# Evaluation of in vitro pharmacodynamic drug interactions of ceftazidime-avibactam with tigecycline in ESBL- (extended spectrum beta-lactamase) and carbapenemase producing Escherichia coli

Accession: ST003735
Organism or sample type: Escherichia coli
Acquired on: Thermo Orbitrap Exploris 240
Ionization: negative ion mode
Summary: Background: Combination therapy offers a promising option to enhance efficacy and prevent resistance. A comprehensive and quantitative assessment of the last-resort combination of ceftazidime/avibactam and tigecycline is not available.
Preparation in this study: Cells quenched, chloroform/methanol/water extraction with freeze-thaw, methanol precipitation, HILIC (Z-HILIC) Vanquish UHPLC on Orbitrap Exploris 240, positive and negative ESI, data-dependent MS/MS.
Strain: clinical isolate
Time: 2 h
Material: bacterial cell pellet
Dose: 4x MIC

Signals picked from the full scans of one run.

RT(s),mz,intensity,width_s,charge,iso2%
88,431.2111,2.2e5,4,-,-
88,137.0358,1.5e5,10,-,-
88,73.2947,1.3e5,3,-,-
88,108.0398,1.3e5,9,-,-
88,699.9804,1.1e5,14,-,-
88,391.1536,1.1e5,3,-,-
88,156.9988,1.0e5,19,-,-
88,165.0783,9.8e4,9,-,-
88,147.0314,9.7e4,9,-,-
88,158.0726,9.7e4,10,-,-
88,245.0294,9.4e4,16,-,-
88,220.1466,6.9e5,4,1,-
88,389.1645,1.7e5,5,-,-
88,688.9841,1.3e5,4,-,-
88,693.9804,1.2e5,12,2,-
88,427.1858,1.2e5,4,-,-
88,192.1157,8.2e4,3,-,-
89,133.0521,1.2e6,4,-,-
89,309.1704,8.8e5,6,1,-
89,191.1080,4.6e5,3,-,-
89,148.0631,1.4e5,13,-,-
89,257.2124,1.2e5,7,-,-
89,146.0474,9.0e4,7,-,-
89,695.4915,8.8e4,4,-,-
89,745.5569,7.9e4,9,-,-
90,311.1865,4.0e5,5,1,-
90,199.1342,3.2e5,6,-,-
90,277.1845,1.8e5,9,-,-
90,341.2702,1.1e5,11,-,-
90,215.1654,3.1e5,8,-,-
90,295.1375,1.1e5,6,-,-
91,79.9437,4.6e5,2,-,-
91,243.1966,3.6e5,4,-,-
91,680.4705,1.4e5,13,-,-
91,345.1015,1.2e5,4,-,-
91,189.0923,1.1e5,2,-,-
91,101.0609,2.2e6,6,1,-
91,236.0964,7.5e5,4,-,-
91,177.0923,3.4e5,4,-,-
91,673.4629,2.9e5,18,-,-
91,168.1032,2.9e5,2,-,-
91,270.2077,2.4e5,3,-,-
91,229.1810,2.3e5,8,-,-
91,829.5203,1.5e5,4,-,-
91,469.3649,1.4e5,3,-,-
91,313.2387,1.3e5,9,-,-
91,195.1392,1.2e5,6,-,-
91,182.9887,1.2e5,8,-,-
91,699.4788,1.0e5,17,-,-
91,381.2324,7.6e4,20,-,-
92,171.0679,1.1e6,2,-,-
92,213.0896,1.0e6,2,1,-
92,172.0631,8.4e5,5,-,-
92,198.0787,7.1e5,4,-,-
92,225.0896,6.3e5,5,-,-
92,252.1005,5.6e5,6,-,-
92,184.0630,4.0e5,4,-,-
92,210.0788,3.8e5,2,-,-
92,211.0740,3.6e5,4,-,-
92,212.0944,3.5e5,2,-,-
92,183.0678,3.4e5,4,-,-
92,205.0732,3.3e5,6,-,-
92,237.0896,3.2e5,4,-,-
92,239.1052,3.2e5,6,-,-
92,188.0944,3.1e5,6,-,-
92,196.0631,3.0e5,2,-,-
92,189.0784,2.6e5,3,-,-
92,266.1161,2.5e5,4,-,-
92,175.0627,2.4e5,7,-,-
92,199.0740,2.2e5,8,-,-
92,295.1552,2.1e5,7,-,-
92,240.1004,2.0e5,5,-,-
92,251.1052,1.9e5,3,-,-
92,223.0739,1.9e5,3,-,-
92,214.0737,1.9e5,5,-,-
92,264.1004,1.8e5,3,-,-
92,243.1000,1.8e5,2,-,-
92,216.0892,1.8e5,5,-,-
92,204.0893,1.8e5,17,-,-
92,255.1002,1.7e5,2,-,-
92,173.0470,1.6e5,6,-,-
92,156.0569,1.5e5,6,-,-
92,224.0942,1.3e5,4,-,-
92,254.1162,1.2e5,4,-,-
92,747.2346,9.2e4,4,-,-
92,72.0092,8.1e4,7,-,-
92,253.1207,7.7e4,4,-,-
93,61.0182,2.2e6,24,-,-
93,116.9287,1.9e6,21,-,-
93,277.1446,2.7e5,5,-,-
93,205.1599,2.2e5,27,-,-
93,239.1291,2.2e5,10,-,-
93,85.9997,2.1e5,24,-,-
93,787.5488,2.0e5,4,1,-
93,98.0248,1.5e5,13,-,-
93,87.0088,1.3e5,20,-,-
93,707.9960,1.2e5,20,-,-
93,83.0584,2.1e6,4,-,-
93,79.9438,2.0e6,4,-,-
93,717.4709,1.7e6,4,1,-
93,761.5335,1.1e6,5,1,16
93,185.1185,9.5e5,6,1,-
93,759.5176,8.7e5,5,1,-
93,83.1699,7.7e5,4,-,-
93,80.0553,6.3e5,4,-,-
93,85.9491,5.0e5,4,-,-
93,707.4862,3.6e5,2,-,-
93,731.4863,3.4e5,4,1,-
93,771.5176,3.3e5,5,1,-
93,235.0977,2.6e5,2,-,-
93,117.9288,2.4e5,21,-,-
93,279.1601,2.3e5,6,-,-
93,743.4866,2.2e5,4,1,-
93,249.1532,2.0e5,5,-,-
93,141.0923,1.8e5,4,-,-
93,86.0606,1.7e5,4,-,-
93,281.1431,1.6e5,3,-,-
93,63.9927,1.2e5,20,-,-
93,247.1375,1.1e5,3,-,-
93,186.8814,1.1e5,3,-,-
93,801.4885,1.1e5,4,-,-
93,719.2178,1.1e5,4,-,-
93,83.2814,1.1e5,3,-,-
93,299.2231,7.8e4,7,-,-
94,691.4551,2.0e6,4,1,-
94,107.0364,1.7e6,3,-,-
94,255.1240,1.4e6,4,1,-
94,722.5054,1.2e6,4,1,-
94,665.4397,7.5e5,3,1,-
94,705.4708,4.9e5,3,1,-
94,687.9802,4.4e5,17,-,-
94,327.1639,3.2e5,3,-,-
94,349.1329,3.0e5,2,-,-
94,391.1801,2.9e5,2,-,-
94,341.1796,2.6e5,2,-,-
94,694.9880,1.5e5,17,-,-
94,271.1188,1.2e5,5,-,-
94,75.0088,1.1e5,15,-,-
94,61.9817,8.6e4,21,-,-
94,200.9996,1.0e6,2,-,-
94,92.0255,9.6e5,2,-,-
94,845.6573,8.4e5,3,1,-
94,90.0098,8.3e5,3,-,-
94,131.0365,7.1e5,4,-,-
94,99.0201,6.1e5,3,-,-
94,116.0256,5.9e5,2,-,-
94,763.5125,5.7e5,3,1,-
94,65.9986,5.4e5,3,-,-
94,68.0142,5.1e5,3,-,-
94,67.0302,4.6e5,5,-,-
94,79.0302,4.2e5,3,-,-
94,69.0095,4.1e5,4,-,-
94,104.0256,4.0e5,2,-,-
94,735.4820,3.3e5,3,-,-
94,645.4501,2.6e5,2,-,-
94,256.1920,2.0e5,3,-,-
94,220.1468,1.8e5,4,-,-
94,93.0095,1.8e5,9,-,-
94,713.4944,1.7e5,21,2,-
94,120.0205,1.6e5,4,-,-
94,135.0202,1.2e5,12,-,-
95,112.9857,2.2e6,2,-,-
95,269.1396,2.1e6,3,1,-
95,459.2061,1.2e6,2,-,-
95,230.9827,1.2e6,2,-,-
95,206.9600,9.0e5,3,-,-
95,700.4874,7.2e5,21,2,-
95,201.1499,5.1e5,3,-,-
95,285.1344,4.9e5,3,-,-
95,273.1345,4.3e5,3,-,-
95,101.0245,3.5e5,3,-,-
95,379.2166,2.2e5,2,-,-
95,183.1392,2.0e5,5,-,-
95,676.4919,1.8e5,4,-,-
95,197.1185,1.7e5,4,-,-
95,295.1828,1.6e5,4,-,-
95,287.2229,1.5e5,2,-,-
95,72.9932,1.4e5,3,-,-
96,434.7604,2.1e6,2,2,-
96,421.7530,1.7e6,2,2,-
96,420.7449,1.7e6,2,2,-
96,203.8691,1.7e6,2,-,-
96,125.9004,1.7e6,2,-,-
96,205.8673,1.6e6,2,-,-
96,149.9449,1.5e6,3,-,-
96,371.1174,1.5e6,2,-,-
96,187.1342,1.3e6,2,-,-
96,181.0178,1.3e6,2,-,-
96,85.0296,1.2e6,3,-,-
96,163.0767,1.2e6,2,-,-
96,163.0403,1.1e6,2,-,-
96,194.9739,1.1e6,2,-,-
96,728.5233,1.1e6,2,1,-
96,691.5128,1.0e6,2,1,-
96,125.8992,1.0e6,2,-,-
96,227.1291,1.0e6,2,-,-
96,183.1028,1.0e6,3,-,-
96,844.5107,1.0e6,2,1,-
96,169.0872,9.7e5,2,-,-
96,103.9568,9.5e5,3,-,-
96,259.1090,8.9e5,2,-,-
96,228.1606,8.8e5,2,-,-
96,634.4452,8.4e5,2,1,-
96,266.0746,8.4e5,2,-,-
96,435.2522,8.1e5,2,-,-
96,409.2366,7.8e5,2,-,-
96,842.4946,7.7e5,2,-,-
96,351.1855,6.3e5,2,-,-
96,127.8975,6.2e5,3,-,-
96,275.1403,6.1e5,3,-,-
96,159.1029,5.9e5,3,-,-
96,257.1396,5.8e5,3,-,-
96,205.0872,5.4e5,2,-,-
96,251.0595,5.1e5,4,-,-
96,229.1446,5.0e5,2,-,-
96,213.1135,4.8e5,2,-,-
96,199.0977,4.7e5,3,-,-
96,207.0123,4.5e5,4,-,-
96,674.4763,4.5e5,2,1,-
96,79.6146,4.5e5,2,-,-
96,325.8121,4.5e5,2,-,-
96,196.9722,4.3e5,2,-,-
96,215.0927,4.3e5,2,-,-
96,215.1290,4.2e5,2,-,-
96,427.7524,4.1e5,2,-,-
96,338.7740,4.0e5,2,-,-
96,187.0978,4.0e5,3,-,-
96,730.5396,3.6e5,3,-,-
96,211.1341,3.5e5,5,-,-
96,294.8000,3.4e5,2,-,-
96,447.7682,3.4e5,2,2,-
96,201.1133,3.3e5,4,-,-
96,245.1397,3.2e5,3,-,-
96,225.1498,3.1e5,3,-,-
96,187.0766,2.8e5,2,-,-
96,285.2073,2.8e5,4,-,-
96,267.0909,2.7e5,4,-,-
96,231.1604,2.7e5,2,-,-
96,197.0822,2.6e5,2,-,-
96,243.1603,2.5e5,3,-,-
96,143.0716,2.5e5,6,-,-
96,241.1083,2.4e5,3,-,-
96,185.0821,2.4e5,4,-,-
96,217.1447,2.4e5,2,-,-
96,237.1134,2.3e5,3,-,-
96,211.0980,2.3e5,2,-,-
96,259.1189,2.3e5,2,-,-
96,309.1247,2.2e5,2,-,-
96,241.0306,2.2e5,2,-,-
96,171.9580,2.1e5,3,-,-
96,740.5225,1.9e5,2,-,-
96,712.4921,1.9e5,2,-,-
96,127.0766,1.8e5,4,-,-
96,485.2789,1.8e5,4,-,-
96,243.1239,1.7e5,9,-,-
96,225.1134,1.6e5,4,-,-
96,329.2338,1.6e5,6,-,-
96,259.1554,1.5e5,6,-,-
96,156.9125,1.3e5,3,-,-
96,136.8628,1.1e5,2,-,-
96,303.7657,1.9e6,2,-,-
96,173.1185,1.7e6,3,1,-
96,405.6601,1.6e6,2,-,-
96,399.6665,1.4e6,2,-,-
96,247.8432,1.3e6,2,-,-
96,269.8896,1.3e6,2,-,-
96,169.0984,1.3e6,2,-,-
96,245.8451,1.1e6,2,-,-
96,216.8305,1.1e6,2,-,-
96,464.2787,1.1e6,3,1,-
96,301.7676,1.0e6,2,-,-
96,271.8878,1.0e6,2,-,-
96,325.1196,9.8e5,2,-,-
96,132.8680,9.5e5,2,-,-
96,305.7635,8.6e5,2,-,-
96,180.9570,7.9e5,2,-,-
96,227.7938,7.6e5,3,-,-
96,157.0872,6.2e5,4,-,-
96,336.7760,6.0e5,2,-,-
96,249.8408,6.0e5,2,-,-
96,199.1090,5.8e5,2,-,-
96,240.8758,5.8e5,2,-,-
96,356.1040,5.5e5,2,-,-
96,318.7245,4.3e5,2,-,-
96,392.6991,4.0e5,2,-,-
96,134.0474,2.7e5,3,-,-
96,433.7526,2.2e5,3,-,-
96,218.8282,2.0e5,2,-,-
96,261.1247,2.0e5,2,-,-
96,239.9703,1.4e5,4,-,-
97,87.0452,5.9e5,14,-,-
97,233.0934,5.5e5,2,-,-
97,134.8663,4.6e5,78,-,-
97,584.2728,1.9e5,6,-,-
97,153.0672,1.6e5,3,-,-
97,214.1452,1.5e5,3,-,-
97,241.0834,1.1e5,2,-,-
98,185.0934,1.4e5,3,-,-
98,158.8711,1.0e5,7,-,-
98,424.2477,3.7e5,7,1,-
98,132.0569,3.7e5,2,-,-
98,131.0365,1.8e5,3,-,-
98,123.0566,1.4e5,3,-,-
98,319.1302,1.3e5,4,-,-
98,134.0725,1.2e5,4,-,-
98,148.0518,1.2e5,2,-,-
98,144.0569,1.0e5,2,-,-
98,175.0629,9.7e4,2,-,-
98,110.0362,9.6e4,4,-,-
98,105.0460,9.4e4,2,-,-
98,138.0675,8.4e4,2,-,-
99,412.3188,9.7e4,4,-,-
99,285.1127,1.8e5,4,-,-
99,196.0713,9.6e4,4,-,-
99,186.0778,9.2e4,10,-,-
99,287.1098,8.1e4,3,-,-
100,65.0146,1.1e6,4,-,-
100,93.0347,3.4e5,7,-,-
100,136.8918,1.3e5,19,-,-
100,247.0591,1.1e5,4,-,-
101,106.0412,2.0e6,2,-,-
101,167.8369,8.5e5,10,-,-
101,173.8293,1.2e5,38,-,-
101,163.0403,1.1e6,4,1,-
101,91.0554,2.3e5,5,-,-
102,134.8948,4.6e5,16,-,-
102,186.1138,2.9e5,6,1,-
103,112.0171,4.9e5,3,-,-
103,245.0294,4.2e5,2,-,-
103,133.9919,2.8e5,4,-,-
103,261.0033,1.8e5,2,-,-
103,193.0232,1.2e5,4,-,-
103,219.0777,8.8e4,6,-,-
103,210.9161,8.2e4,4,-,-
103,199.9529,8.2e4,3,-,-
103,208.9186,2.3e5,4,-,-
103,269.0703,9.4e4,4,-,-
103,328.1689,8.9e4,40,-,-
105,132.8680,1.4e6,9,-,-
106,61.0182,2.1e6,5,-,-
106,180.0338,2.4e5,4,-,-
106,285.1457,1.9e5,5,-,-
107,145.0872,9.3e4,11,-,-
107,163.0766,7.7e4,4,-,-
107,160.9357,7.7e4,33,-,-
108,155.8743,4.6e5,4,-,-
108,157.8725,1.6e5,3,-,-
108,179.9188,8.6e4,3,-,-
108,159.8696,8.5e4,4,-,-
109,181.0178,9.2e4,4,-,-
109,61.0181,2.3e6,8,-,-
109,169.8339,7.8e5,45,-,-
110,141.0171,1.3e6,7,-,-
110,106.0412,8.2e5,6,-,-
110,233.1046,3.1e5,6,1,-
112,136.8634,3.7e5,14,-,-
112,171.0124,3.0e5,4,-,-
112,271.1665,1.7e5,7,1,-
112,166.0512,1.4e5,8,-,-
112,277.1559,1.0e5,6,1,-
112,138.8603,8.1e4,45,-,-
112,132.8680,1.5e6,13,-,-
112,134.8651,7.3e5,75,-,-
112,267.0923,1.7e5,6,1,-
113,203.0352,1.1e6,4,1,-
113,253.2175,1.1e6,275,-,-
113,202.0272,1.7e5,4,-,-
113,100.9337,9.8e4,7,-,-
114,214.1451,8.1e4,7,-,-
116,141.0171,1.3e6,9,-,-
116,203.9397,1.2e5,3,-,-
116,210.9318,7.6e4,53,-,-
117,342.2403,1.1e6,8,1,-
117,378.2172,6.5e5,9,1,33
117,405.2362,4.5e5,9,1,-
117,232.9249,1.0e5,60,-,-
118,171.8320,3.0e5,55,-,-
118,136.8634,3.6e5,7,-,-
118,180.9238,2.2e5,50,-,-
118,208.9348,1.9e5,56,-,-
118,286.9122,7.7e4,54,-,-
119,167.8369,8.0e5,5,-,-
119,329.1529,1.7e5,60,-,-
119,147.0124,7.7e4,6,-,-
123,111.0201,4.5e5,3,-,-
124,167.8369,7.9e5,8,-,-
124,106.0412,6.8e5,2,-,-
124,320.0739,1.0e5,6,-,-
124,293.0549,9.1e4,6,-,-
125,136.8634,3.5e5,7,-,-
126,132.8680,1.3e6,7,-,-
126,111.0201,4.1e5,6,-,-
126,60.0172,1.1e5,4,-,-
127,61.0182,2.2e6,6,-,-
127,141.0171,1.3e6,12,-,-
128,182.9218,1.0e5,31,-,-
128,143.0715,1.9e5,9,-,-
129,106.0412,1.1e6,3,1,-
129,417.1998,4.3e5,8,1,-
129,194.8559,8.5e4,30,-,-
